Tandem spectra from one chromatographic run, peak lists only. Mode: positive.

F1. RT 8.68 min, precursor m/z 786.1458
strong (20-100%):
184.071,359.031,786.150
weak (0-20%):
174.132,271.973,294.142,363.045,463.381,563.498,747.513

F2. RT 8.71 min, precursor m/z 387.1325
strong (20-100%):
281.052,283.029,299.065
weak (0-20%):
207.027,209.036,225.039,225.095,227.029,282.053,339.325

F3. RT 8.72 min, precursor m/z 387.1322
strong (20-100%):
281.051,283.033,299.060,300.062
weak (0-20%):
227.017,265.017,266.998,282.054,284.027,301.063

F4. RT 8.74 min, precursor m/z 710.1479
strong (20-100%):
523.474,710.146
weak (0-20%):
223.066,285.038,300.066,356.068,357.066,361.029,551.510,566.526

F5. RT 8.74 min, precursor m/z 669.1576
strong (20-100%):
223.066,225.043,285.007,286.011,299.059,300.062,341.029,351.296,355.070,356.071

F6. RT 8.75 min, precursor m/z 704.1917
strong (20-100%):
223.064,225.043,281.051,299.060,300.064,355.069,356.071,359.029,429.086,565.520

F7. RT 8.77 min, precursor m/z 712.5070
strong (20-100%):
523.476,524.464,575.505,710.171
weak (0-20%):
183.118,299.253,413.883,537.476,573.496,576.510

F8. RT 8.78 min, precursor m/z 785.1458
strong (20-100%):
785.145
weak (0-20%):
184.074,355.067,356.079,359.029,360.031,361.024,415.038,416.038,419.003

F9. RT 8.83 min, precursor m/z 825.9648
strong (20-100%):
823.490,825.966
weak (0-20%):
226.884,245.127,336.305,429.190,607.514,693.998,745.334,823.039

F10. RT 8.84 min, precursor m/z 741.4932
strong (20-100%):
195.005,739.476,741.498
weak (0-20%):
239.057,549.487,550.486,576.520,589.489,605.550,739.567

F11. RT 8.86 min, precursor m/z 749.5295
strong (20-100%):
575.501,576.510,577.514,578.514,746.644
weak (0-20%):
195.003,257.180,430.274,606.554,732.952

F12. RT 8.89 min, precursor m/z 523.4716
strong (20-100%):
388.126,506.457,520.487,521.482
weak (0-20%):
215.150,226.157,235.122,248.972,415.007,425.380

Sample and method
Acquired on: maXis
Method: C18 reversed phase, ESI, maXis Q-TOF
Run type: blank
Study: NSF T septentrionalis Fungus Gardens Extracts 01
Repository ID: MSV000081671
